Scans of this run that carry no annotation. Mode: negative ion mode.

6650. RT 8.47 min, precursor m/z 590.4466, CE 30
62.9214;2
146.1787;2
201.0716;10
202.0788;100
203.0867;49
205.9709;3
216.8135;2
339.1993;17
572.7587;3
590.4474;20

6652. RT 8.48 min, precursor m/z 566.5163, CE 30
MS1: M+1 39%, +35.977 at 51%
61.9884;7
78.9591;17
96.9698;3
116.9286;16
197.1912;5
197.8921;3
201.0706;10
202.0788;100
203.0866;50
237.2225;7
268.2306;5
270.2222;3
282.2823;3
308.2557;5
340.3204;4
529.7628;3
530.2773;3
534.4944;4
539.2754;4
542.5612;2
548.2646;3
548.5115;3
548.7697;4
549.7672;3
566.5169;45

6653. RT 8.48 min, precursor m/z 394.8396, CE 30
78.9592;4
116.9286;2
201.0710;10
202.0788;85
203.0866;42
274.8813;29
370.8664;3
376.8950;100
377.8941;12

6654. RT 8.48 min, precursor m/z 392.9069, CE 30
61.9886;7
116.9284;13
201.0708;12
202.0788;100
202.1024;5
203.0863;49
255.7361;2
292.8929;4
302.2028;3
374.8486;3

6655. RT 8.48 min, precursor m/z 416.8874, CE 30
78.9587;5
93.9477;3
130.8287;3
201.0721;12
202.0788;100
203.0862;53
398.8770;3
409.0316;3
416.8877;12

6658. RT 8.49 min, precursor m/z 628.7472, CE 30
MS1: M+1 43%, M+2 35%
201.0711;12
202.0788;100
203.0858;46
265.0937;3
268.2090;2
402.1743;2
592.7252;8
610.7292;10

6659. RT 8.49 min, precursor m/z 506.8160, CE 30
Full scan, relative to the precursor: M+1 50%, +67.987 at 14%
74.0492;3
78.9593;5
116.9289;13
201.0719;9
202.0788;100
203.0861;52

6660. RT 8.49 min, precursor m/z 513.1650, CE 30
201.0709;12
202.0788;100
203.0860;55
269.7153;3
339.1982;13

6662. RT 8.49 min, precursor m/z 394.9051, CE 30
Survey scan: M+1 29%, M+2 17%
61.9883;3
78.9591;5
116.9285;2
201.0715;2
202.0788;17
203.0863;8
274.8808;28
275.8804;4
376.8943;100
377.8941;18

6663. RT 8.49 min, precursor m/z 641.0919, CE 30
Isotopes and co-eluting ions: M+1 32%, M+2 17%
78.9592;4
94.9970;5
201.0707;10
202.0788;100
203.0862;49

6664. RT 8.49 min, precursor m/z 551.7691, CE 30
78.9590;3
95.0400;2
201.0710;14
202.0788;100
203.0866;42
411.8154;3
532.7618;6
533.7604;7
534.7590;4
551.7687;9

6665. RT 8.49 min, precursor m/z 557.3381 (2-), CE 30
201.0718;15
202.0788;100
202.1020;5
203.0858;54
358.2478;3
458.2877;3
538.8311;5
557.3358;23

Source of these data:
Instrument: Thermo Orbitrap Exploris 120
Preparation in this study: Cells scraped in cold 80% methanol, sonicated, dried under nitrogen, reconstituted; HILIC (BEH Amide) negative-mode Orbitrap Exploris 120, m/z 70-1050, MS2 HCD; pooled QC injected every 10 runs.
Study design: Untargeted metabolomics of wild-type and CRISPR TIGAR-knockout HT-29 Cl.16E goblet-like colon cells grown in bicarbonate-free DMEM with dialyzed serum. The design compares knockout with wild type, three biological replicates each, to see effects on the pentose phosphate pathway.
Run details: run type: pooled QC; chromatography: HILIC; ACQUITY UPLC BEH Amide (150 x 2.1 mm, 1.7 μm); material: Tumor cells
Data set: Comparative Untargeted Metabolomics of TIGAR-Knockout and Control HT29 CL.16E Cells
